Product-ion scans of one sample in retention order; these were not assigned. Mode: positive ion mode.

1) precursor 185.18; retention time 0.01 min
153.0673 → 100 | 167.1095 → 53 | 125.1218 → 14 | 157.1646 → 14 | 129.1637 → 12 | 134.9518 → 4 | 143.0087 → 3 | 141.1283 → 3 | 138.9889 → 2 | 154.1317 → 2

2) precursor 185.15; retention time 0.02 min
167.1272 → 100 | 153.0686 → 89 | 157.2056 → 19 | 171.1253 → 12 | 125.1136 → 11 | 111.0240 → 8 | 129.0427 → 7

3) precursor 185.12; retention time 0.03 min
167.2106 → 100 | 153.1011 → 92 | 135.1543 → 13 | 106.9720 → 8 | 157.1379 → 7 | 154.8477 → 4 | 140.8249 → 4 | 110.9144 → 3 | 145.0375 → 2 | 170.9942 → 2

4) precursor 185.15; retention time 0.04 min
153.0943 → 100 | 167.1538 → 52 | 125.1072 → 11 | 155.1379 → 6 | 147.1177 → 5 | 143.0777 → 4 | 110.1295 → 3 | 144.8921 → 3

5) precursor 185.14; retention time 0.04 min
153.1555 → 100 | 167.0253 → 65 | 157.0025 → 12 | 126.1471 → 11 | 125.0716 → 5 | 143.0843 → 4 | 77.0383 → 3 | 170.9630 → 3 | 75.0716 → 3 | 93.0693 → 2

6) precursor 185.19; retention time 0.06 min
153.1297 → 100 | 167.0751 → 88 | 122.0842 → 5 | 145.0814 → 4 | 97.1236 → 4 | 124.9572 → 4 | 98.1221 → 3 | 76.9915 → 3 | 143.1281 → 3 | 94.9962 → 2 | 152.0368 → 2

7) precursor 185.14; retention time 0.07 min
153.1576 → 100 | 166.9462 → 41 | 169.9813 → 21 | 139.0549 → 14 | 125.0266 → 9 | 157.0900 → 9 | 113.0476 → 4 | 157.9055 → 2

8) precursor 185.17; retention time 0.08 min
153.0764 → 100 | 167.0879 → 49 | 157.1279 → 29 | 71.9541 → 6 | 97.0637 → 4 | 107.0887 → 4

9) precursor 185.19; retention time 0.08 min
153.1649 → 100 | 167.1289 → 64 | 88.9888 → 10 | 102.9236 → 4 | 129.1270 → 4 | 107.0899 → 4 | 91.0780 → 4 | 157.1065 → 4 | 121.0884 → 3 | 83.0680 → 3 | 121.9090 → 3 | 142.8829 → 2 | 141.0717 → 2

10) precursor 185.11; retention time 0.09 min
153.0620 → 100 | 167.0164 → 34 | 157.0535 → 12 | 148.9235 → 5 | 145.1549 → 5 | 117.1358 → 4

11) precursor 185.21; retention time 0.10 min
153.1422 → 100 | 167.0937 → 55 | 157.0543 → 17 | 125.1062 → 5 | 171.0650 → 3 | 154.9354 → 3 | 135.1551 → 2 | 139.0992 → 2 | 128.9707 → 2 | 77.0571 → 2

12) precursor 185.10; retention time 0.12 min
153.1274 → 100 | 167.1226 → 68 | 157.1864 → 17 | 124.9405 → 11 | 173.0704 → 10 | 91.1185 → 5 | 135.0921 → 4

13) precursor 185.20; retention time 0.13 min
167.1399 → 100 | 153.0504 → 81 | 143.0848 → 44 | 121.1623 → 13 | 144.1825 → 5 | 124.8547 → 4 | 89.1119 → 3 | 167.7912 → 3 | 148.8934 → 2

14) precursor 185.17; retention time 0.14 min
167.0640 → 100 | 125.0468 → 24 | 111.1161 → 11 | 112.9801 → 8 | 127.1248 → 7 | 98.0611 → 7 | 155.0681 → 6 | 80.9410 → 6 | 120.9226 → 5 | 148.9165 → 5 | 118.9511 → 4

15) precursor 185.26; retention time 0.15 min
153.0788 → 100 | 167.2059 → 40 | 125.1548 → 18 | 115.0932 → 8 | 128.9002 → 5 | 111.0886 → 4 | 157.0667 → 4 | 149.1100 → 3 | 170.9538 → 3

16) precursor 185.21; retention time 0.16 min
167.1297 → 100 | 153.0592 → 94 | 157.0849 → 14 | 155.0716 → 10 | 124.8482 → 10 | 168.1453 → 6 | 83.0905 → 6 | 139.1467 → 6 | 134.9707 → 4 | 111.0524 → 4 | 154.1290 → 3 | 141.0138 → 2

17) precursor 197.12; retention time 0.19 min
139.0338 → 100 | 165.0993 → 75 | 179.1475 → 40 | 137.1507 → 26 | 123.0555 → 11 | 83.0210 → 10 | 161.1159 → 9 | 157.0480 → 8 | 151.1619 → 6 | 141.1349 → 5 | 118.9330 → 5 | 153.0558 → 4 | 138.0050 → 4 | 80.9615 → 4

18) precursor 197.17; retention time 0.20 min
165.0230 → 100 | 139.0959 → 98 | 179.2187 → 82 | 169.1766 → 18 | 151.0569 → 14 | 152.0626 → 12 | 147.0959 → 12 | 83.0442 → 11 | 122.0858 → 6 | 168.1335 → 5 | 157.0885 → 4 | 183.0265 → 3 | 181.9797 → 3 | 127.1331 → 2

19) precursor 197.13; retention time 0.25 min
138.9032 → 100 | 179.1449 → 58 | 165.0257 → 39 | 137.1653 → 14 | 119.0042 → 11 | 157.0354 → 10 | 152.9734 → 8 | 123.0415 → 7 | 106.9221 → 4 | 154.9480 → 4 | 125.0988 → 4 | 182.0226 → 4 | 152.1514 → 3 | 109.0188 → 3

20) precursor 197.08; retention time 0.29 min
138.9983 → 100 | 165.1310 → 84 | 179.1062 → 69 | 169.1291 → 25 | 137.0091 → 20 | 123.0037 → 20 | 135.0737 → 15 | 128.9075 → 14 | 80.9763 → 13 | 166.9042 → 13 | 101.1183 → 12 | 180.0635 → 8 | 166.0095 → 5 | 152.1151 → 5

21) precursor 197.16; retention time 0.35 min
139.0699 → 100 | 179.1257 → 79 | 165.0813 → 29 | 125.0299 → 23 | 169.0605 → 19 | 153.1445 → 12 | 181.8957 → 10 | 155.0320 → 10 | 97.1234 → 8 | 133.0770 → 7 | 157.0101 → 6 | 161.0000 → 6 | 110.9830 → 5 | 180.0435 → 4

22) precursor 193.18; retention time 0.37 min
135.0739 → 100 | 175.1497 → 57 | 161.1970 → 45 | 131.0184 → 15 | 149.1565 → 15 | 178.0165 → 11 | 165.1292 → 8 | 162.9717 → 8 | 151.1108 → 8 | 133.1574 → 7 | 146.9539 → 6 | 119.1225 → 3 | 111.0593 → 2

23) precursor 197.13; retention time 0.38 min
139.0121 → 100 | 165.0214 → 58 | 179.0966 → 31 | 137.1410 → 18 | 122.9015 → 13 | 155.1018 → 10 | 157.1017 → 9 | 169.1609 → 7 | 153.9474 → 5 | 128.9825 → 5 | 150.9866 → 4 | 141.0098 → 3 | 152.9864 → 3 | 135.1229 → 2

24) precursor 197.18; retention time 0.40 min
139.0882 → 100 | 165.1080 → 84 | 179.1185 → 62 | 180.0460 → 19 | 113.0105 → 16 | 155.1028 → 15 | 109.1054 → 11 | 121.1009 → 7 | 152.1057 → 5 | 128.9396 → 4 | 156.9885 → 4 | 117.0667 → 3

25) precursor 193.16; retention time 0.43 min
135.0390 → 100 | 160.9685 → 37 | 133.0119 → 20 | 165.1351 → 15 | 151.1253 → 15 | 120.0456 → 8 | 121.0257 → 7 | 131.0375 → 6 | 119.0734 → 6 | 176.1804 → 6 | 162.8596 → 6 | 95.0977 → 3 | 149.0066 → 2

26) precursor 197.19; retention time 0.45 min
165.0960 → 100 | 179.1806 → 75 | 139.0846 → 64 | 137.1466 → 50 | 141.1479 → 23 | 125.0904 → 22 | 153.0633 → 20 | 157.0149 → 17 | 147.0994 → 13 | 123.1471 → 13 | 135.1569 → 10 | 122.1239 → 10 | 111.1110 → 7 | 169.1009 → 6

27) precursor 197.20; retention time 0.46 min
139.0820 → 100 | 179.1315 → 98 | 165.0496 → 95 | 169.0819 → 43 | 137.1489 → 39 | 181.8093 → 17 | 109.0638 → 16 | 154.1746 → 16 | 168.1661 → 13 | 180.0936 → 12 | 155.1101 → 9 | 129.1616 → 6 | 157.0145 → 5 | 166.1412 → 5

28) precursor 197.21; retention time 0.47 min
139.1032 → 100 | 165.0527 → 86 | 179.1247 → 46 | 137.0649 → 21 | 123.1114 → 18 | 169.1182 → 14 | 153.0774 → 11 | 125.0585 → 9 | 155.0113 → 7 | 108.9518 → 7 | 96.9697 → 6 | 168.1687 → 4 | 121.1150 → 3 | 134.9226 → 2

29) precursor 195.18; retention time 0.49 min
163.1266 → 100 | 177.1444 → 92 | 153.1610 → 47 | 135.0650 → 40 | 137.0634 → 32 | 123.0641 → 22 | 150.9900 → 18 | 131.0543 → 12 | 180.2283 → 11 | 166.9886 → 8 | 158.9873 → 8 | 117.0741 → 5 | 139.0848 → 5 | 132.1645 → 4

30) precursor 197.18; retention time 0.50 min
165.0222 → 100 | 178.9269 → 87 | 139.0855 → 81 | 157.0333 → 39 | 137.1387 → 37 | 169.1164 → 19 | 128.9257 → 19 | 154.9196 → 18 | 125.0258 → 17 | 181.9302 → 14 | 80.9349 → 11 | 140.9982 → 8 | 62.9232 → 7 | 152.9689 → 6

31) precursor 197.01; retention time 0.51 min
139.0625 → 100 | 165.1745 → 83 | 179.2279 → 53 | 161.0750 → 21 | 137.1246 → 21 | 157.0455 → 14 | 164.0549 → 11 | 152.1431 → 9 | 180.1843 → 8 | 141.0271 → 6 | 152.9009 → 5 | 63.0633 → 5 | 166.8422 → 4

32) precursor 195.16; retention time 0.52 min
135.0738 → 100 | 163.1444 → 78 | 177.0667 → 61 | 149.1710 → 30 | 153.0236 → 13 | 79.1131 → 11 | 150.8948 → 9 | 110.9819 → 9 | 165.0465 → 9 | 137.0550 → 8 | 138.1737 → 8 | 160.9717 → 6 | 186.1108 → 6 | 133.0579 → 6

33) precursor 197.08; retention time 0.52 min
165.0565 → 100 | 139.0378 → 99 | 179.0761 → 96 | 137.1541 → 42 | 135.1368 → 27 | 121.9148 → 23 | 119.1431 → 16 | 180.0464 → 11 | 163.1432 → 11 | 160.8633 → 9 | 80.9166 → 9 | 123.1504 → 8 | 146.9155 → 7 | 183.1264 → 6

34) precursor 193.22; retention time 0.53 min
135.0096 → 100 | 161.0890 → 45 | 175.1942 → 26 | 165.1847 → 21 | 147.1215 → 18 | 163.0641 → 11 | 150.0720 → 8 | 137.0659 → 6 | 107.9417 → 4 | 178.1439 → 4 | 163.9466 → 4 | 109.0891 → 3 | 93.0435 → 3 | 146.0727 → 2

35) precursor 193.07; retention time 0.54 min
135.0472 → 100 | 161.0473 → 48 | 149.1068 → 22 | 175.0344 → 20 | 151.1638 → 10 | 137.1720 → 8 | 144.0606 → 5 | 108.0584 → 5 | 81.0534 → 4 | 129.8968 → 4 | 178.1881 → 3 | 98.9660 → 2

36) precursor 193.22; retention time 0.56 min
135.0762 → 100 | 175.1035 → 43 | 161.1169 → 40 | 146.9563 → 30 | 131.0582 → 19 | 132.9360 → 17 | 165.1964 → 14 | 179.0527 → 12 | 176.1283 → 12 | 107.9684 → 12 | 89.0023 → 8 | 119.1093 → 7 | 159.8294 → 3 | 116.9018 → 3

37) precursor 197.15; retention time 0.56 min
179.1678 → 100 | 165.1024 → 87 | 169.0988 → 61 | 137.0533 → 47 | 152.9852 → 45 | 157.0671 → 33 | 135.0280 → 14 | 161.1051 → 11 | 80.8803 → 10 | 118.8347 → 9 | 83.0964 → 8 | 125.0811 → 5 | 129.1599 → 5 | 166.0135 → 3

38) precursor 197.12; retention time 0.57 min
178.9991 → 100 | 165.1372 → 99 | 138.9801 → 79 | 137.1556 → 40 | 135.1572 → 32 | 123.1259 → 18 | 147.0412 → 15 | 113.1391 → 14 | 156.9085 → 8 | 98.9246 → 8 | 167.0473 → 8 | 84.0665 → 6 | 161.1161 → 6 | 152.1348 → 3

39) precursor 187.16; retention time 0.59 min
154.9542 → 100 | 129.0395 → 65 | 159.0745 → 42 | 169.0562 → 20 | 123.0913 → 12 | 145.1013 → 11 | 85.0789 → 6 | 140.0926 → 4 | 125.1242 → 4

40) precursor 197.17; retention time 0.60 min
165.1085 → 100 | 139.1382 → 88 | 179.0574 → 46 | 122.9626 → 39 | 129.0511 → 29 | 169.0532 → 19 | 136.8886 → 10 | 181.9932 → 10 | 109.1135 → 9 | 156.9252 → 7 | 141.0437 → 7 | 97.0125 → 7 | 155.1170 → 6 | 122.1265 → 3

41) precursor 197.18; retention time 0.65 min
139.0920 → 100 | 179.1653 → 75 | 165.1301 → 52 | 137.1257 → 33 | 157.0597 → 25 | 123.0233 → 24 | 153.1147 → 21 | 135.0795 → 21 | 161.1633 → 20 | 169.1999 → 20 | 155.1172 → 18 | 124.9328 → 10 | 83.0617 → 8 | 137.8964 → 7

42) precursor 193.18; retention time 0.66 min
134.9669 → 100 | 161.1289 → 69 | 165.0160 → 30 | 151.0668 → 20 | 175.1378 → 18 | 179.0349 → 18 | 149.0984 → 14 | 147.0054 → 9 | 136.8970 → 9 | 108.9031 → 8 | 131.0757 → 5 | 97.0817 → 4 | 150.0081 → 3 | 119.1262 → 3

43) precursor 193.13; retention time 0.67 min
135.0162 → 100 | 175.0995 → 65 | 160.8678 → 35 | 151.0545 → 28 | 165.0714 → 24 | 133.1547 → 17 | 149.1443 → 16 | 137.0215 → 10 | 178.1992 → 6 | 109.0592 → 6 | 150.0446 → 5 | 162.8325 → 5 | 130.9685 → 4 | 119.0178 → 2

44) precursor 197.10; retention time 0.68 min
165.1026 → 100 | 139.0870 → 91 | 179.2318 → 87 | 137.1129 → 49 | 125.0906 → 24 | 123.0873 → 18 | 120.1277 → 15 | 160.9246 → 15 | 80.8778 → 11 | 182.1001 → 11 | 153.0200 → 9 | 147.0139 → 4 | 167.0740 → 4 | 129.1034 → 3

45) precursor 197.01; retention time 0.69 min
139.0613 → 100 | 179.1857 → 90 | 164.8978 → 86 | 161.1493 → 24 | 167.1983 → 19 | 156.9889 → 15 | 153.8822 → 15 | 125.0751 → 13 | 129.0572 → 12 | 169.1003 → 9 | 135.1738 → 8 | 147.0343 → 7 | 123.1622 → 5 | 118.8916 → 3

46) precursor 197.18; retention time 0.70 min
139.0870 → 100 | 165.0423 → 79 | 179.1992 → 77 | 169.1609 → 30 | 150.9991 → 23 | 160.9991 → 20 | 156.9781 → 8 | 126.9005 → 6 | 122.1117 → 6 | 97.0869 → 6 | 109.1200 → 5 | 112.9384 → 3 | 73.0958 → 3

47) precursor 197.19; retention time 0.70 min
139.0059 → 100 | 165.0382 → 74 | 179.0795 → 60 | 123.1380 → 33 | 165.9656 → 22 | 129.0374 → 22 | 157.0564 → 19 | 154.8891 → 14 | 135.0790 → 13 | 182.1234 → 10 | 125.0169 → 9 | 140.1283 → 7 | 153.1552 → 7 | 144.0518 → 5

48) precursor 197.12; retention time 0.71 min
139.0539 → 100 | 179.1522 → 86 | 165.1280 → 76 | 137.0863 → 25 | 107.1457 → 18 | 118.9391 → 17 | 156.8430 → 17 | 122.9696 → 10 | 150.9285 → 8 | 155.0881 → 6 | 152.8074 → 6 | 169.0941 → 6 | 70.9958 → 3 | 125.0970 → 3

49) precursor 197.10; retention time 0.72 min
139.0648 → 100 | 178.9894 → 65 | 165.0885 → 63 | 137.1289 → 25 | 183.1330 → 9 | 155.1996 → 9 | 173.0950 → 5 | 164.0824 → 5 | 157.1303 → 4 | 144.8800 → 4 | 87.1011 → 3 | 124.9911 → 3

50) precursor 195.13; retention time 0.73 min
135.0613 → 100 | 177.1460 → 63 | 153.0551 → 62 | 167.0382 → 56 | 163.1403 → 42 | 151.0670 → 18 | 121.1034 → 17 | 138.8932 → 9 | 130.9713 → 7 | 124.0029 → 6 | 118.9271 → 6 | 162.1449 → 6 | 78.9287 → 5 | 133.1569 → 5

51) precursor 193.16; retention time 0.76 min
134.9917 → 100 | 175.1516 → 49 | 161.1675 → 44 | 165.1372 → 28 | 151.1328 → 19 | 133.1405 → 19 | 108.0036 → 18 | 120.0777 → 13 | 157.1521 → 10 | 178.1699 → 8 | 176.0981 → 8 | 146.9836 → 7 | 92.9667 → 6 | 137.1803 → 6

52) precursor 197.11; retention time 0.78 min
165.1455 → 100 | 139.0938 → 65 | 179.1688 → 64 | 123.1371 → 26 | 153.0962 → 17 | 137.1479 → 16 | 155.0775 → 16 | 134.9955 → 14 | 128.0940 → 11 | 168.9577 → 8 | 151.0531 → 8 | 141.1363 → 6 | 180.0309 → 5 | 153.9050 → 4

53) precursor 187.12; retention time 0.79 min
154.9748 → 100 | 169.1594 → 62 | 159.1377 → 50 | 128.9976 → 41 | 144.8397 → 20 | 149.0188 → 10 | 154.0094 → 6 | 95.9558 → 5

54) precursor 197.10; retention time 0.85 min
139.1450 → 100 | 179.0550 → 64 | 165.1866 → 52 | 147.1256 → 16 | 182.1895 → 11 | 151.1767 → 11 | 63.0362 → 8 | 157.0410 → 8 | 122.9899 → 7 | 136.9517 → 7 | 97.0367 → 6 | 119.0560 → 5 | 135.1702 → 5 | 125.0086 → 5

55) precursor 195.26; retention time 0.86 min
135.1134 → 100 | 162.9832 → 68 | 177.1372 → 56 | 153.1294 → 40 | 167.1932 → 29 | 163.9625 → 19 | 149.0274 → 11 | 136.9559 → 11 | 181.0697 → 10 | 165.0775 → 7 | 161.1109 → 6 | 124.0868 → 5 | 67.0750 → 4

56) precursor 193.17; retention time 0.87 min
135.1063 → 100 | 161.0445 → 56 | 151.1893 → 23 | 175.1871 → 23 | 133.0714 → 21 | 105.0678 → 8 | 107.9630 → 5 | 149.9026 → 5 | 178.0663 → 5 | 77.0874 → 5 | 179.0884 → 4 | 163.1031 → 4 | 175.9895 → 3

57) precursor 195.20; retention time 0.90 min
134.9558 → 100 | 153.0572 → 94 | 163.0774 → 73 | 167.0990 → 62 | 177.0869 → 47 | 109.0553 → 32 | 83.0505 → 31 | 125.0320 → 29 | 121.0716 → 27 | 173.7863 → 24 | 118.9460 → 21 | 178.1381 → 19 | 122.9836 → 13 | 138.9346 → 11

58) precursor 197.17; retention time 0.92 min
139.1232 → 100 | 165.1371 → 75 | 179.1004 → 30 | 123.0542 → 20 | 153.0653 → 15 | 137.0937 → 10 | 169.0832 → 9 | 119.1603 → 4 | 155.1444 → 4 | 63.0490 → 3

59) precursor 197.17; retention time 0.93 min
139.0690 → 100 | 179.1719 → 78 | 165.0851 → 53 | 156.9269 → 43 | 137.0888 → 35 | 152.1002 → 22 | 153.0621 → 16 | 168.8800 → 13 | 125.0299 → 12 | 135.0581 → 11 | 123.0316 → 10 | 165.9516 → 7 | 182.2028 → 6 | 66.9849 → 6

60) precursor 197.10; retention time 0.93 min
164.9952 → 100 | 179.1169 → 88 | 139.0129 → 67 | 156.9559 → 27 | 123.0566 → 13 | 141.1722 → 11 | 156.1979 → 11 | 155.1265 → 10 | 81.0444 → 10 | 121.1079 → 8 | 167.1918 → 7 | 109.0829 → 7 | 94.1148 → 6 | 161.0346 → 5

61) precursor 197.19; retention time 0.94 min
138.9758 → 100 | 165.1592 → 54 | 179.2202 → 49 | 137.0683 → 32 | 155.1942 → 28 | 156.9602 → 19 | 122.9691 → 17 | 125.1539 → 14 | 135.0355 → 13 | 122.0538 → 8 | 182.0534 → 7 | 83.0342 → 6 | 62.9820 → 6 | 170.0159 → 5

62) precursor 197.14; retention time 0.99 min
139.0827 → 100 | 179.0975 → 84 | 165.1185 → 64 | 180.0676 → 16 | 151.1057 → 14 | 182.1025 → 9 | 157.0586 → 9 | 122.0601 → 8 | 119.0977 → 7 | 169.1708 → 7 | 120.9704 → 6 | 82.9225 → 5 | 81.9317 → 5 | 109.0415 → 4

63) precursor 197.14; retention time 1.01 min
139.0688 → 100 | 165.0801 → 95 | 179.1103 → 34 | 157.1700 → 30 | 169.1692 → 26 | 62.9654 → 23 | 108.9658 → 20 | 151.0968 → 11 | 134.9718 → 9 | 155.1915 → 7 | 138.0883 → 7 | 80.9667 → 5

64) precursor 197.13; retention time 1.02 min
139.1370 → 100 | 165.1345 → 90 | 179.2051 → 54 | 123.1263 → 19 | 151.0867 → 16 | 155.1292 → 15 | 125.0170 → 14 | 161.1148 → 10 | 136.9303 → 9 | 169.1010 → 9 | 135.0963 → 9 | 62.9320 → 6 | 152.9572 → 4 | 127.9641 → 3

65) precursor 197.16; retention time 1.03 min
165.0611 → 100 | 179.1014 → 83 | 139.0589 → 69 | 123.0763 → 28 | 137.0889 → 27 | 157.0301 → 25 | 125.0379 → 20 | 135.0525 → 16 | 168.9061 → 5 | 63.0063 → 4 | 181.1003 → 4 | 152.9277 → 3 | 110.9266 → 3 | 91.0134 → 2

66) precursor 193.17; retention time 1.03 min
135.0362 → 100 | 161.1668 → 74 | 175.1246 → 61 | 165.1330 → 44 | 133.0510 → 31 | 108.0375 → 26 | 145.0977 → 23 | 151.1778 → 22 | 121.0237 → 13 | 137.0534 → 10 | 147.1211 → 9 | 176.0782 → 8 | 138.1414 → 8 | 107.1167 → 8

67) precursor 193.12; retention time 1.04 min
135.0609 → 100 | 161.1450 → 50 | 165.1321 → 39 | 175.1169 → 36 | 133.1111 → 19 | 147.0416 → 12 | 119.1616 → 11 | 109.0509 → 8 | 108.0615 → 8 | 149.9802 → 8 | 149.0633 → 6 | 107.0038 → 5 | 163.1337 → 4 | 124.9119 → 4

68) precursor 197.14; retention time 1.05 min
165.0557 → 100 | 139.0184 → 82 | 179.1473 → 47 | 137.1795 → 21 | 169.2200 → 15 | 156.8730 → 6 | 109.0820 → 4 | 164.2037 → 4 | 140.9489 → 3 | 166.8711 → 2

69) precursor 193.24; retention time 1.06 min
135.1257 → 100 | 175.1507 → 33 | 173.1004 → 10 | 165.1067 → 9 | 120.0685 → 7 | 118.1286 → 6 | 150.9304 → 5 | 107.9433 → 2 | 106.9783 → 2

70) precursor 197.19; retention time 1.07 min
139.0841 → 100 | 165.0768 → 80 | 179.1664 → 46 | 169.0417 → 13 | 161.0607 → 10 | 153.1987 → 9 | 123.0626 → 7 | 125.0988 → 6 | 109.0824 → 6 | 126.0975 → 6 | 150.9867 → 5 | 136.9856 → 4 | 62.9176 → 4 | 180.0248 → 3

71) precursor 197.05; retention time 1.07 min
139.0291 → 100 | 178.9990 → 57 | 165.1118 → 51 | 137.0604 → 14 | 157.1019 → 13 | 123.0948 → 9 | 113.1117 → 7 | 142.8559 → 5 | 124.8895 → 5 | 180.0353 → 4 | 141.1505 → 4 | 153.0237 → 3 | 118.9761 → 3 | 156.0596 → 3

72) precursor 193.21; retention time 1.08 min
134.9745 → 100 | 175.2049 → 59 | 161.0815 → 42 | 133.0804 → 16 | 146.9073 → 14 | 151.0511 → 11 | 165.0015 → 11 | 105.0504 → 8 | 108.0108 → 8 | 109.0812 → 6 | 146.1172 → 3

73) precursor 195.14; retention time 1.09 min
163.1779 → 100 | 134.9321 → 79 | 167.0070 → 40 | 177.0126 → 34 | 137.0870 → 22 | 111.1109 → 19 | 159.2023 → 13 | 180.0932 → 12 | 149.1684 → 12 | 89.1189 → 12 | 122.9247 → 7 | 138.8586 → 6 | 145.0594 → 4

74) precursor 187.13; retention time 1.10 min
129.0067 → 100 | 169.1021 → 73 | 155.1308 → 69 | 127.1166 → 26 | 73.0387 → 8 | 158.9588 → 6 | 106.8608 → 5 | 139.1689 → 4 | 101.0247 → 4 | 157.1298 → 3

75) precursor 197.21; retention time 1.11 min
165.1708 → 100 | 179.1569 → 62 | 139.1032 → 58 | 122.9247 → 12 | 137.0464 → 10 | 124.9647 → 8 | 170.1223 → 6 | 63.0380 → 6 | 111.1165 → 5 | 156.9723 → 4 | 153.9768 → 4 | 83.0446 → 4 | 136.1633 → 3 | 133.0347 → 3

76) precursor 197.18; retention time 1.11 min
139.0656 → 100 | 179.1802 → 64 | 165.0842 → 58 | 123.0937 → 35 | 169.0917 → 17 | 137.1174 → 11 | 135.1291 → 8 | 119.0938 → 7 | 121.1382 → 7 | 133.1042 → 6 | 157.0565 → 5 | 151.9622 → 5 | 126.1182 → 5 | 62.9240 → 4

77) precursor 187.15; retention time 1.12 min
155.1644 → 100 | 129.0286 → 37 | 169.1890 → 27 | 117.1317 → 11 | 88.8794 → 9 | 130.8397 → 7 | 159.0530 → 7 | 84.9541 → 7 | 172.2077 → 6 | 107.1373 → 5 | 170.0844 → 5 | 91.1058 → 5

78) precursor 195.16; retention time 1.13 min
163.0347 → 100 | 135.0279 → 54 | 152.9499 → 29 | 177.0837 → 25 | 152.1416 → 23 | 150.9004 → 17 | 167.1459 → 10 | 136.9231 → 9 | 111.1479 → 9 | 116.9695 → 5 | 165.2008 → 4 | 122.9414 → 4 | 107.0903 → 3 | 139.0091 → 2

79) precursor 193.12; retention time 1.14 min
135.0137 → 100 | 151.0701 → 58 | 161.1612 → 52 | 133.0260 → 30 | 176.2284 → 28 | 119.0476 → 27 | 147.0334 → 17 | 175.0246 → 12 | 109.0560 → 11 | 136.9629 → 4

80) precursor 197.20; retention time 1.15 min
139.1438 → 100 | 165.1321 → 85 | 136.9741 → 47 | 161.1985 → 34 | 182.1287 → 30 | 135.0727 → 20 | 168.0658 → 14 | 169.1935 → 11 | 155.1076 → 9 | 122.9823 → 6 | 72.9433 → 5 | 156.9647 → 5 | 153.0054 → 4 | 124.9948 → 4

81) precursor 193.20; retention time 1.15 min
134.9260 → 100 | 175.1019 → 47 | 165.1708 → 36 | 133.0696 → 31 | 161.0954 → 20 | 137.1623 → 16 | 130.9696 → 15 | 107.9945 → 7 | 119.1029 → 6 | 163.0008 → 6 | 81.1118 → 4 | 111.0980 → 4 | 84.9749 → 3 | 159.0816 → 3

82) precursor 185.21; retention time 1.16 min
167.0890 → 100 | 125.0941 → 21 | 89.1015 → 16 | 126.9767 → 7 | 128.1369 → 5 | 123.1375 → 4 | 136.0637 → 3 | 144.9913 → 3

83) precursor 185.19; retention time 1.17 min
153.0571 → 100 | 167.1521 → 50 | 125.1513 → 12 | 139.1224 → 8 | 127.0124 → 6 | 112.0597 → 5 | 156.0887 → 5 | 142.0810 → 3 | 143.0993 → 3 | 129.1578 → 2 | 84.9519 → 2 | 89.0394 → 2

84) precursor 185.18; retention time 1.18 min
153.1554 → 100 | 167.0841 → 74 | 170.2004 → 17 | 156.9996 → 17 | 111.0822 → 13 | 139.0938 → 6 | 129.1337 → 5 | 97.0552 → 4 | 108.9762 → 4 | 143.1200 → 4 | 77.0945 → 3

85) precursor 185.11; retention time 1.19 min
153.1550 → 100 | 167.1055 → 43 | 125.0900 → 4 | 112.9689 → 3 | 86.0295 → 3 | 119.0018 → 2

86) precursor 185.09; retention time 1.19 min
153.1238 → 100 | 167.1541 → 81 | 125.0646 → 11 | 105.1052 → 4 | 109.0314 → 3 | 84.8745 → 2

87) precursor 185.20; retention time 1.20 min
153.0569 → 100 | 167.0918 → 77 | 125.1488 → 14 | 65.0450 → 6 | 111.1294 → 6 | 155.1353 → 5 | 156.0470 → 3 | 143.1287 → 3 | 144.9003 → 2

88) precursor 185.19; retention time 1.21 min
153.1618 → 100 | 167.0679 → 25 | 111.0335 → 7 | 103.0358 → 7 | 128.9978 → 7 | 77.0164 → 6 | 107.1407 → 5 | 120.9148 → 5 | 157.1160 → 4 | 127.0736 → 3

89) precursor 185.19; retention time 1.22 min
153.1116 → 100 | 167.1272 → 83 | 127.0606 → 13 | 140.9957 → 9 | 139.0487 → 7 | 97.1198 → 3

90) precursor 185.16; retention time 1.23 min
153.1280 → 100 | 167.0232 → 70 | 123.9864 → 7 | 145.0538 → 6 | 111.0518 → 2 | 99.0433 → 2

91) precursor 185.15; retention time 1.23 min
153.0884 → 100 | 167.0947 → 94 | 143.1484 → 16 | 157.0347 → 11 | 79.1113 → 7 | 148.9712 → 5 | 127.0519 → 4 | 88.9413 → 4 | 99.9697 → 3 | 128.9053 → 3

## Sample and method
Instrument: LTQ XL
Method: LTQ XL
Run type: blank
Dataset: SIO Pierwater Marine DOM extract by PPL Resin
Tags: Marine DOM
Accession: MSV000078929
